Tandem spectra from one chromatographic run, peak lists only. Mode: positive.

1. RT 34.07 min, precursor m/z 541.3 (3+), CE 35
BEGIN PEAKS
736.9 / 1.00
491.7 / 0.12
510.0 / 0.09
525.7 / 0.06
680.2 / 0.04
498.0 / 0.03
END PEAKS

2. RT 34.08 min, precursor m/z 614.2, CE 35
BEGIN PEAKS
596.2 / 1.00
566.9 / 0.92
400.5 / 0.56
399.4 / 0.42
450.2 / 0.34
525.9 / 0.32
569.1 / 0.30
581.3 / 0.29
451.4 / 0.29
597.1 / 0.26
438.0 / 0.22
401.4 / 0.22
458.5 / 0.21
604.4 / 0.21
339.6 / 0.20
538.3 / 0.19
365.3 / 0.19
449.4 / 0.18
539.3 / 0.18
591.0 / 0.18
236.0 / 0.18
600.4 / 0.16
397.2 / 0.15
416.5 / 0.14
452.3 / 0.14
597.8 / 0.14
556.2 / 0.14
582.6 / 0.13
END PEAKS

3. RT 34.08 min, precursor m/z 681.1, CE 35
BEGIN PEAKS
329.1 / 1.00
314.2 / 0.16
353.2 / 0.04
260.1 / 0.03
359.1 / 0.03
END PEAKS

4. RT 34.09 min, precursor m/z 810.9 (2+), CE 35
BEGIN PEAKS
736.4 / 1.00
737.0 / 0.88
679.8 / 0.45
680.5 / 0.44
1164.5 / 0.26
722.6 / 0.19
665.9 / 0.17
1165.6 / 0.17
793.6 / 0.17
787.9 / 0.16
788.5 / 0.13
1065.5 / 0.11
1221.5 / 0.10
801.8 / 0.08
666.5 / 0.07
994.5 / 0.06
1222.7 / 0.06
456.1 / 0.05
667.2 / 0.04
728.1 / 0.04
995.6 / 0.04
555.3 / 0.04
792.7 / 0.04
1066.5 / 0.03
308.2 / 0.03
439.3 / 0.03
1166.5 / 0.03
657.9 / 0.03
END PEAKS

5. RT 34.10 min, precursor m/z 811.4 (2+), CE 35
BEGIN PEAKS
736.6 / 1.00
680.5 / 0.32
679.9 / 0.28
737.5 / 0.18
788.2 / 0.18
1164.6 / 0.16
666.1 / 0.13
1165.6 / 0.12
723.2 / 0.10
793.2 / 0.09
801.7 / 0.07
1221.6 / 0.06
722.4 / 0.06
1065.5 / 0.06
1066.5 / 0.06
1222.7 / 0.05
789.0 / 0.05
794.1 / 0.04
727.6 / 0.04
1166.6 / 0.04
994.5 / 0.04
681.5 / 0.03
1223.7 / 0.03
667.1 / 0.02
995.5 / 0.02
439.1 / 0.02
456.3 / 0.02
END PEAKS

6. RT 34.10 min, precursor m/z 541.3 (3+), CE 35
BEGIN PEAKS
736.7 / 1.00
491.6 / 0.14
737.4 / 0.13
509.9 / 0.11
526.0 / 0.08
680.5 / 0.03
498.1 / 0.03
679.9 / 0.03
END PEAKS

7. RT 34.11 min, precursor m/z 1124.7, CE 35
BEGIN PEAKS
1066.6 / 1.00
1065.6 / 0.29
1106.6 / 0.24
1105.8 / 0.09
995.6 / 0.07
1096.7 / 0.04
1038.7 / 0.03
994.6 / 0.03
1067.5 / 0.03
END PEAKS

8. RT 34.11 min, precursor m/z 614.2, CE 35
BEGIN PEAKS
596.4 / 1.00
590.8 / 0.77
401.4 / 0.68
581.4 / 0.67
597.2 / 0.63
539.1 / 0.49
567.2 / 0.45
452.3 / 0.44
399.4 / 0.42
450.4 / 0.37
605.0 / 0.36
335.2 / 0.33
530.3 / 0.33
451.3 / 0.32
329.2 / 0.29
258.2 / 0.25
525.3 / 0.25
540.3 / 0.25
594.9 / 0.23
546.4 / 0.22
400.2 / 0.20
438.3 / 0.20
595.8 / 0.19
198.6 / 0.18
536.8 / 0.18
479.3 / 0.17
569.7 / 0.17
580.2 / 0.16
END PEAKS

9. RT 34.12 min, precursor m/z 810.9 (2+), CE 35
BEGIN PEAKS
736.6 / 1.00
680.1 / 0.57
1164.5 / 0.17
788.2 / 0.15
666.1 / 0.13
1065.5 / 0.09
1165.5 / 0.08
1221.5 / 0.08
737.5 / 0.07
722.4 / 0.07
723.0 / 0.07
793.1 / 0.06
1222.6 / 0.06
794.0 / 0.05
994.4 / 0.05
801.7 / 0.04
727.8 / 0.04
1066.5 / 0.04
789.0 / 0.03
667.1 / 0.03
995.6 / 0.03
308.2 / 0.02
671.4 / 0.02
609.3 / 0.02
1358.6 / 0.02
END PEAKS

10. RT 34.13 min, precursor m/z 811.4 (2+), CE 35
BEGIN PEAKS
736.7 / 1.00
680.6 / 0.49
737.5 / 0.34
680.0 / 0.21
1165.5 / 0.18
788.3 / 0.17
793.6 / 0.13
723.2 / 0.12
666.2 / 0.12
1164.5 / 0.10
1222.7 / 0.08
788.9 / 0.08
1066.6 / 0.07
1166.5 / 0.07
802.0 / 0.05
995.5 / 0.05
728.1 / 0.05
1065.5 / 0.04
667.0 / 0.04
1221.6 / 0.03
1223.5 / 0.03
994.4 / 0.03
308.3 / 0.03
728.9 / 0.02
722.6 / 0.02
439.2 / 0.02
794.5 / 0.02
681.5 / 0.02
END PEAKS

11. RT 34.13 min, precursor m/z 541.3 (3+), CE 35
BEGIN PEAKS
736.9 / 1.00
491.7 / 0.10
510.0 / 0.08
525.8 / 0.07
680.4 / 0.05
498.1 / 0.04
482.2 / 0.02
END PEAKS

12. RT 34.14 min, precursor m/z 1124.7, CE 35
BEGIN PEAKS
1066.7 / 1.00
1065.7 / 0.38
1106.7 / 0.25
1105.7 / 0.09
995.6 / 0.07
994.5 / 0.03
1096.8 / 0.03
1038.7 / 0.03
1067.7 / 0.02
END PEAKS

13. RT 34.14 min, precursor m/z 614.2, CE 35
BEGIN PEAKS
596.7 / 1.00
595.9 / 0.61
451.3 / 0.45
452.2 / 0.44
591.6 / 0.38
567.0 / 0.31
450.3 / 0.28
398.2 / 0.24
400.1 / 0.21
453.3 / 0.21
588.4 / 0.20
414.3 / 0.19
532.4 / 0.18
557.4 / 0.18
605.0 / 0.18
401.4 / 0.17
558.7 / 0.16
590.9 / 0.16
599.1 / 0.16
581.4 / 0.15
511.4 / 0.15
528.3 / 0.15
600.6 / 0.14
465.8 / 0.13
531.6 / 0.11
583.9 / 0.11
195.1 / 0.11
439.5 / 0.10
END PEAKS

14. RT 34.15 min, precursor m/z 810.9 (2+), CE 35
BEGIN PEAKS
736.4 / 1.00
737.0 / 0.80
680.1 / 0.74
788.3 / 0.33
1164.5 / 0.29
666.2 / 0.25
722.7 / 0.24
1165.6 / 0.18
793.6 / 0.14
1065.5 / 0.10
1221.5 / 0.10
1222.5 / 0.08
680.9 / 0.07
728.1 / 0.07
801.8 / 0.06
1066.5 / 0.06
994.4 / 0.05
671.3 / 0.04
308.3 / 0.03
792.8 / 0.03
995.5 / 0.03
1136.6 / 0.03
1166.6 / 0.03
727.4 / 0.03
1358.6 / 0.02
421.2 / 0.02
538.4 / 0.02
667.1 / 0.02
END PEAKS

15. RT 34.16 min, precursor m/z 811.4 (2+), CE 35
BEGIN PEAKS
736.7 / 1.00
680.2 / 0.53
737.5 / 0.25
788.6 / 0.21
1164.6 / 0.13
1165.5 / 0.12
681.0 / 0.09
723.0 / 0.08
794.0 / 0.08
1065.5 / 0.07
666.0 / 0.06
802.1 / 0.06
1222.6 / 0.06
787.8 / 0.06
666.6 / 0.06
1221.5 / 0.06
1166.6 / 0.05
1066.5 / 0.05
793.3 / 0.04
995.5 / 0.03
722.4 / 0.03
727.8 / 0.03
1223.7 / 0.03
994.4 / 0.03
308.3 / 0.02
728.6 / 0.02
671.4 / 0.02
END PEAKS

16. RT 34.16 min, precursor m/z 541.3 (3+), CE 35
BEGIN PEAKS
736.7 / 1.00
491.6 / 0.14
737.4 / 0.11
509.9 / 0.10
525.8 / 0.05
680.2 / 0.04
498.2 / 0.03
583.1 / 0.03
END PEAKS

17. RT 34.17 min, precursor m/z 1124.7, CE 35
BEGIN PEAKS
1066.6 / 1.00
1065.6 / 0.32
1106.8 / 0.21
1105.8 / 0.10
995.6 / 0.06
1096.8 / 0.04
994.6 / 0.03
1038.7 / 0.03
END PEAKS

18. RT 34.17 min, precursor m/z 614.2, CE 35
BEGIN PEAKS
596.5 / 1.00
566.7 / 0.40
581.3 / 0.37
590.8 / 0.33
451.3 / 0.31
399.2 / 0.31
595.7 / 0.28
401.4 / 0.27
452.4 / 0.25
448.5 / 0.23
517.6 / 0.22
604.3 / 0.21
398.2 / 0.18
450.4 / 0.18
597.3 / 0.17
516.7 / 0.17
539.2 / 0.15
195.0 / 0.15
587.9 / 0.14
525.4 / 0.13
400.2 / 0.13
449.5 / 0.12
367.3 / 0.11
402.3 / 0.11
416.5 / 0.10
582.5 / 0.10
440.2 / 0.10
438.3 / 0.10
END PEAKS

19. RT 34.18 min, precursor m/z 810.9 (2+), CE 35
BEGIN PEAKS
736.4 / 1.00
680.1 / 0.87
737.0 / 0.86
1164.5 / 0.31
788.1 / 0.29
666.0 / 0.23
722.6 / 0.22
793.6 / 0.15
1065.5 / 0.15
1165.6 / 0.14
1221.6 / 0.11
801.7 / 0.09
681.0 / 0.09
994.5 / 0.09
1222.6 / 0.07
728.0 / 0.07
1066.4 / 0.06
788.9 / 0.05
792.8 / 0.04
439.3 / 0.04
723.5 / 0.04
1166.7 / 0.04
308.2 / 0.04
555.4 / 0.03
538.4 / 0.03
1136.7 / 0.03
626.4 / 0.02
995.6 / 0.02
END PEAKS

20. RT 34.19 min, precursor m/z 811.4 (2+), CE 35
BEGIN PEAKS
737.2 / 1.00
680.4 / 0.54
788.5 / 0.18
1165.6 / 0.16
736.4 / 0.16
666.2 / 0.11
722.8 / 0.09
1164.6 / 0.09
666.9 / 0.08
1066.5 / 0.07
1222.7 / 0.07
793.6 / 0.07
723.5 / 0.06
802.2 / 0.05
1065.6 / 0.04
727.7 / 0.04
1221.6 / 0.04
728.6 / 0.04
1166.7 / 0.04
995.5 / 0.03
1359.7 / 0.02
1137.6 / 0.02
994.3 / 0.02
671.7 / 0.02
779.9 / 0.02
END PEAKS

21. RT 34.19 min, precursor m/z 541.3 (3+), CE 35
BEGIN PEAKS
737.0 / 1.00
736.4 / 0.27
491.5 / 0.16
525.9 / 0.09
509.9 / 0.09
680.2 / 0.07
497.9 / 0.03
405.3 / 0.02
582.9 / 0.02
END PEAKS

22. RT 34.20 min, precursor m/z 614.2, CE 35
BEGIN PEAKS
596.4 / 1.00
581.4 / 0.38
399.8 / 0.37
595.7 / 0.27
448.2 / 0.26
451.2 / 0.21
590.8 / 0.20
567.2 / 0.19
401.1 / 0.18
591.9 / 0.17
597.4 / 0.16
483.1 / 0.16
450.3 / 0.16
455.9 / 0.15
368.0 / 0.13
558.4 / 0.13
414.3 / 0.12
556.5 / 0.12
587.9 / 0.11
452.2 / 0.11
369.5 / 0.11
195.3 / 0.10
582.3 / 0.09
397.3 / 0.08
530.3 / 0.08
539.1 / 0.08
449.4 / 0.07
604.9 / 0.07
END PEAKS

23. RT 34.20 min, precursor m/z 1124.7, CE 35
BEGIN PEAKS
1066.6 / 1.00
1065.7 / 0.84
1106.7 / 0.24
1105.7 / 0.19
995.6 / 0.07
994.7 / 0.06
1096.7 / 0.04
1038.8 / 0.04
1037.6 / 0.03
863.5 / 0.03
1095.6 / 0.03
864.6 / 0.02
END PEAKS

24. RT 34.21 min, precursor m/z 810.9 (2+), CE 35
BEGIN PEAKS
736.3 / 1.00
737.1 / 0.69
679.9 / 0.48
680.5 / 0.38
788.1 / 0.28
1164.6 / 0.27
722.7 / 0.17
1165.6 / 0.16
666.1 / 0.15
1065.5 / 0.13
1221.6 / 0.11
793.5 / 0.10
727.7 / 0.08
801.6 / 0.07
1222.6 / 0.07
994.4 / 0.07
1066.5 / 0.06
308.3 / 0.04
792.7 / 0.04
789.1 / 0.04
995.5 / 0.04
456.4 / 0.04
666.8 / 0.04
538.2 / 0.03
671.4 / 0.03
780.3 / 0.03
728.9 / 0.03
794.4 / 0.03
END PEAKS

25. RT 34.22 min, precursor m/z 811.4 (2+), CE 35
BEGIN PEAKS
736.7 / 1.00
680.2 / 0.45
788.2 / 0.20
737.5 / 0.18
1165.6 / 0.13
681.0 / 0.13
1164.5 / 0.12
722.7 / 0.12
666.5 / 0.08
789.1 / 0.07
793.3 / 0.07
801.7 / 0.07
1065.5 / 0.06
1222.6 / 0.05
1066.5 / 0.05
665.8 / 0.05
1221.5 / 0.05
728.4 / 0.04
727.7 / 0.04
723.5 / 0.04
793.9 / 0.03
994.4 / 0.03
1166.6 / 0.03
995.6 / 0.02
538.3 / 0.02
671.2 / 0.02
308.2 / 0.02
END PEAKS

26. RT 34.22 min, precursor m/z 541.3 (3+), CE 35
BEGIN PEAKS
736.9 / 1.00
491.6 / 0.11
510.0 / 0.07
525.9 / 0.05
680.4 / 0.04
498.3 / 0.03
583.2 / 0.02
END PEAKS

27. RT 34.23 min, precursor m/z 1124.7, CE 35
BEGIN PEAKS
1066.7 / 1.00
1065.7 / 0.87
1106.7 / 0.24
1105.7 / 0.19
994.6 / 0.07
995.7 / 0.06
1038.7 / 0.04
1096.7 / 0.04
1095.7 / 0.03
864.6 / 0.03
1067.7 / 0.02
1037.7 / 0.02
END PEAKS

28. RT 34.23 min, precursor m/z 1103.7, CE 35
BEGIN PEAKS
666.4 / 1.00
667.5 / 0.67
665.4 / 0.53
1085.7 / 0.50
486.3 / 0.29
648.3 / 0.28
1045.6 / 0.25
485.4 / 0.22
1084.6 / 0.19
647.5 / 0.19
649.4 / 0.17
487.3 / 0.15
893.3 / 0.15
1044.8 / 0.09
990.4 / 0.09
972.6 / 0.08
608.3 / 0.07
600.5 / 0.06
340.2 / 0.06
1075.7 / 0.06
505.3 / 0.06
747.4 / 0.05
488.3 / 0.05
609.5 / 0.05
607.3 / 0.05
892.4 / 0.05
894.3 / 0.05
598.3 / 0.04
END PEAKS

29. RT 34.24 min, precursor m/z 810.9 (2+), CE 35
BEGIN PEAKS
736.6 / 1.00
679.8 / 0.33
680.5 / 0.23
788.2 / 0.19
1164.6 / 0.18
666.1 / 0.14
737.5 / 0.11
1165.5 / 0.09
1221.6 / 0.08
1065.5 / 0.08
722.3 / 0.07
793.7 / 0.07
723.2 / 0.07
801.8 / 0.06
793.0 / 0.04
1066.5 / 0.04
1222.6 / 0.04
994.6 / 0.04
727.6 / 0.04
308.2 / 0.03
671.7 / 0.03
789.0 / 0.02
538.5 / 0.02
666.9 / 0.02
END PEAKS

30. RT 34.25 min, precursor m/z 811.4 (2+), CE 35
BEGIN PEAKS
736.8 / 1.00
680.3 / 0.61
737.5 / 0.30
1165.6 / 0.17
788.7 / 0.14
666.2 / 0.14
1164.6 / 0.13
723.1 / 0.12
802.1 / 0.09
794.2 / 0.07
1222.6 / 0.07
793.3 / 0.06
1066.5 / 0.06
1166.6 / 0.06
1065.5 / 0.06
667.0 / 0.06
728.3 / 0.05
1221.6 / 0.05
788.0 / 0.05
994.5 / 0.04
722.5 / 0.04
681.5 / 0.04
308.2 / 0.04
995.6 / 0.03
1223.5 / 0.02
457.4 / 0.02
789.4 / 0.02
END PEAKS

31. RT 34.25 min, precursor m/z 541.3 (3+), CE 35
BEGIN PEAKS
737.0 / 1.00
736.4 / 0.40
491.5 / 0.22
509.9 / 0.14
497.9 / 0.06
680.1 / 0.05
525.9 / 0.05
583.0 / 0.04
482.3 / 0.03
525.2 / 0.02
END PEAKS

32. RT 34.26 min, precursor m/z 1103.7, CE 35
BEGIN PEAKS
666.3 / 1.00
667.4 / 0.65
665.3 / 0.41
1085.8 / 0.32
649.2 / 0.25
1045.5 / 0.23
648.3 / 0.20
486.3 / 0.16
893.4 / 0.14
894.5 / 0.12
1085.0 / 0.12
487.3 / 0.12
647.4 / 0.11
485.3 / 0.10
972.6 / 0.08
990.3 / 0.08
340.2 / 0.06
514.4 / 0.06
339.3 / 0.05
608.5 / 0.05
607.5 / 0.05
892.3 / 0.05
488.5 / 0.04
505.3 / 0.04
392.3 / 0.04
836.6 / 0.03
633.2 / 0.03
515.5 / 0.03
END PEAKS

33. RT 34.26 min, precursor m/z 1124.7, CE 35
BEGIN PEAKS
1066.7 / 1.00
1065.7 / 0.32
1106.7 / 0.24
1105.8 / 0.08
995.6 / 0.07
1038.7 / 0.03
1096.7 / 0.03
1067.6 / 0.02
994.6 / 0.02
END PEAKS

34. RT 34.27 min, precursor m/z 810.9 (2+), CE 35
BEGIN PEAKS
736.6 / 1.00
680.1 / 0.49
1164.5 / 0.15
722.7 / 0.11
787.9 / 0.11
1165.5 / 0.11
666.0 / 0.10
788.6 / 0.09
1065.5 / 0.07
793.3 / 0.07
737.5 / 0.07
1221.6 / 0.05
680.9 / 0.05
1066.5 / 0.05
801.6 / 0.04
994.5 / 0.04
1222.6 / 0.04
727.8 / 0.03
793.9 / 0.03
456.3 / 0.03
995.4 / 0.02
END PEAKS

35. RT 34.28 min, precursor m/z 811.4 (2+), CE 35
BEGIN PEAKS
736.8 / 1.00
680.2 / 0.46
737.5 / 0.19
788.6 / 0.19
681.0 / 0.16
722.8 / 0.13
1164.6 / 0.13
666.2 / 0.12
1165.6 / 0.12
788.0 / 0.08
794.1 / 0.06
1066.5 / 0.05
793.3 / 0.05
1222.5 / 0.05
667.0 / 0.05
727.8 / 0.04
1166.5 / 0.04
1221.5 / 0.04
994.4 / 0.03
802.4 / 0.03
995.5 / 0.03
723.5 / 0.03
671.6 / 0.03
1065.5 / 0.03
801.6 / 0.02
1223.5 / 0.02
308.3 / 0.02
456.3 / 0.02
END PEAKS

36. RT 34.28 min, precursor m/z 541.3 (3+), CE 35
BEGIN PEAKS
736.8 / 1.00
737.4 / 0.15
491.6 / 0.15
509.9 / 0.09
525.9 / 0.06
680.4 / 0.05
498.0 / 0.04
583.2 / 0.02
END PEAKS

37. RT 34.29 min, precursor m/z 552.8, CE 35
BEGIN PEAKS
541.8 / 1.00
451.3 / 0.89
520.1 / 0.83
325.5 / 0.81
324.2 / 0.77
481.4 / 0.71
533.6 / 0.61
438.8 / 0.57
456.9 / 0.52
505.5 / 0.51
425.7 / 0.49
542.8 / 0.47
494.9 / 0.45
489.8 / 0.42
536.1 / 0.34
426.5 / 0.33
412.7 / 0.29
515.6 / 0.29
472.6 / 0.28
452.1 / 0.28
539.2 / 0.26
421.3 / 0.25
529.0 / 0.25
466.1 / 0.23
529.8 / 0.23
180.1 / 0.20
509.2 / 0.19
498.6 / 0.18
END PEAKS

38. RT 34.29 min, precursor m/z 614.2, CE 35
BEGIN PEAKS
596.3 / 1.00
400.5 / 0.41
451.3 / 0.37
452.3 / 0.35
566.7 / 0.30
398.3 / 0.26
595.5 / 0.23
591.0 / 0.22
539.5 / 0.22
581.3 / 0.18
530.5 / 0.16
399.3 / 0.15
604.9 / 0.12
592.8 / 0.12
556.4 / 0.10
555.2 / 0.10
548.8 / 0.09
509.8 / 0.09
578.4 / 0.07
196.3 / 0.07
217.2 / 0.06
590.0 / 0.06
583.4 / 0.06
369.4 / 0.06
458.3 / 0.06
450.3 / 0.05
448.2 / 0.05
175.2 / 0.05
END PEAKS

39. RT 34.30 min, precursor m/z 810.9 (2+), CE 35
BEGIN PEAKS
736.6 / 1.00
680.1 / 0.49
788.1 / 0.22
1164.5 / 0.14
722.7 / 0.13
666.1 / 0.12
1065.5 / 0.11
1165.5 / 0.10
737.5 / 0.09
1221.6 / 0.08
793.2 / 0.08
681.0 / 0.07
1222.6 / 0.05
801.7 / 0.04
727.7 / 0.04
1066.6 / 0.04
994.4 / 0.04
995.4 / 0.03
794.0 / 0.03
788.9 / 0.03
728.6 / 0.02
456.4 / 0.02
667.1 / 0.02
END PEAKS

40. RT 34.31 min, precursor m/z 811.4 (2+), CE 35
BEGIN PEAKS
736.8 / 1.00
680.6 / 0.33
737.6 / 0.24
679.9 / 0.20
788.5 / 0.20
1165.6 / 0.17
666.1 / 0.12
722.8 / 0.11
794.1 / 0.09
1164.5 / 0.08
1066.6 / 0.07
1222.6 / 0.07
793.4 / 0.06
1166.5 / 0.06
728.0 / 0.05
1065.5 / 0.05
1221.6 / 0.05
995.5 / 0.04
802.1 / 0.04
667.1 / 0.04
723.6 / 0.03
308.3 / 0.03
994.5 / 0.03
538.3 / 0.02
681.5 / 0.02
1359.7 / 0.02
789.5 / 0.02
1223.7 / 0.02
END PEAKS

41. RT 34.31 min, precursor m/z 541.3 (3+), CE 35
BEGIN PEAKS
736.8 / 1.00
509.9 / 0.12
491.5 / 0.10
680.3 / 0.07
525.9 / 0.05
498.1 / 0.04
583.0 / 0.02
END PEAKS

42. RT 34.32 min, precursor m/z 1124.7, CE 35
BEGIN PEAKS
1066.6 / 1.00
1065.6 / 0.46
1106.6 / 0.26
1105.6 / 0.09
995.8 / 0.06
1038.6 / 0.04
994.7 / 0.04
1096.7 / 0.04
1067.7 / 0.02
1037.7 / 0.02
899.6 / 0.02
END PEAKS

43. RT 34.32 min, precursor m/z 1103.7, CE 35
BEGIN PEAKS
667.2 / 1.00
666.3 / 0.99
1085.5 / 0.75
665.3 / 0.51
649.4 / 0.33
648.3 / 0.31
1045.4 / 0.30
486.3 / 0.28
487.3 / 0.25
485.3 / 0.20
608.3 / 0.18
647.4 / 0.18
972.4 / 0.13
894.5 / 0.12
893.5 / 0.12
990.5 / 0.09
607.4 / 0.09
835.5 / 0.08
340.2 / 0.08
747.3 / 0.08
488.3 / 0.07
392.3 / 0.06
339.3 / 0.06
1044.6 / 0.05
861.2 / 0.05
609.3 / 0.05
620.4 / 0.05
779.5 / 0.05
END PEAKS

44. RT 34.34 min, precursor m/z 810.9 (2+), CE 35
BEGIN PEAKS
736.6 / 1.00
680.1 / 0.48
1164.5 / 0.16
788.1 / 0.14
737.5 / 0.12
722.6 / 0.10
1165.6 / 0.09
665.9 / 0.09
1065.5 / 0.09
1221.5 / 0.09
793.2 / 0.08
666.5 / 0.07
1222.5 / 0.05
994.5 / 0.05
680.9 / 0.04
801.6 / 0.04
1066.5 / 0.04
794.0 / 0.04
727.9 / 0.03
1166.6 / 0.03
789.0 / 0.02
538.2 / 0.02
END PEAKS

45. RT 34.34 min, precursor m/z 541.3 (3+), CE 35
BEGIN PEAKS
736.8 / 1.00
491.6 / 0.13
510.0 / 0.07
525.7 / 0.07
680.3 / 0.04
498.4 / 0.03
END PEAKS

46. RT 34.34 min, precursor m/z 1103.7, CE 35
BEGIN PEAKS
666.3 / 1.00
667.3 / 0.84
1085.6 / 0.57
648.3 / 0.33
1045.5 / 0.32
665.2 / 0.29
649.4 / 0.27
486.3 / 0.18
487.3 / 0.17
647.5 / 0.13
893.5 / 0.12
485.3 / 0.11
609.4 / 0.09
608.4 / 0.09
339.2 / 0.09
1044.3 / 0.08
990.4 / 0.08
537.5 / 0.08
607.3 / 0.07
340.2 / 0.07
972.6 / 0.07
1084.8 / 0.06
638.2 / 0.06
892.7 / 0.06
894.6 / 0.06
488.4 / 0.06
747.4 / 0.05
836.3 / 0.05
END PEAKS

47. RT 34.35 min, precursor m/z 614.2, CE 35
BEGIN PEAKS
596.9 / 1.00
596.0 / 0.98
401.0 / 0.66
452.1 / 0.59
448.1 / 0.46
531.0 / 0.42
539.6 / 0.40
399.4 / 0.37
449.3 / 0.33
465.9 / 0.31
591.8 / 0.23
581.2 / 0.22
525.3 / 0.21
195.2 / 0.21
567.9 / 0.21
590.7 / 0.20
277.3 / 0.18
458.5 / 0.16
557.2 / 0.14
451.0 / 0.14
456.2 / 0.14
430.3 / 0.13
479.0 / 0.13
511.3 / 0.13
547.4 / 0.13
385.3 / 0.13
429.4 / 0.11
402.0 / 0.09
END PEAKS

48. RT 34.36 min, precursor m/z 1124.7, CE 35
BEGIN PEAKS
1066.7 / 1.00
1065.7 / 0.47
1106.7 / 0.24
1105.8 / 0.11
995.7 / 0.07
1038.6 / 0.04
994.6 / 0.04
1096.8 / 0.03
1067.7 / 0.03
864.5 / 0.02
END PEAKS

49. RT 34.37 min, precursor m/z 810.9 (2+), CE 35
BEGIN PEAKS
736.6 / 1.00
679.8 / 0.28
680.5 / 0.27
788.1 / 0.20
1164.6 / 0.19
666.1 / 0.13
1165.6 / 0.10
737.5 / 0.09
793.6 / 0.08
722.4 / 0.08
1065.5 / 0.07
723.2 / 0.07
1221.7 / 0.06
727.8 / 0.04
801.7 / 0.04
1066.5 / 0.04
994.5 / 0.04
1222.7 / 0.04
789.0 / 0.03
728.6 / 0.03
308.2 / 0.03
439.1 / 0.03
456.3 / 0.03
671.6 / 0.03
995.5 / 0.02
1166.6 / 0.02
792.6 / 0.02
END PEAKS

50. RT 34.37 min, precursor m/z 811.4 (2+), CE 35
BEGIN PEAKS
737.1 / 1.00
736.3 / 0.52
680.6 / 0.42
679.9 / 0.23
788.2 / 0.19
1165.6 / 0.17
1164.6 / 0.16
666.2 / 0.14
722.7 / 0.13
793.9 / 0.10
1221.5 / 0.08
1065.5 / 0.07
801.8 / 0.07
1066.5 / 0.06
788.9 / 0.06
1222.6 / 0.06
728.1 / 0.05
1166.7 / 0.05
994.4 / 0.05
667.0 / 0.05
723.5 / 0.04
792.9 / 0.03
995.5 / 0.03
456.3 / 0.03
780.3 / 0.03
538.3 / 0.03
308.3 / 0.03
802.5 / 0.02
END PEAKS

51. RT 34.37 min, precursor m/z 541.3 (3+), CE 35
BEGIN PEAKS
736.8 / 1.00
491.6 / 0.13
509.8 / 0.10
680.3 / 0.06
525.7 / 0.06
737.4 / 0.06
498.1 / 0.04
583.1 / 0.02
END PEAKS

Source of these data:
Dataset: Comparison of leaf metabolites among spinach varieties 2
Accession: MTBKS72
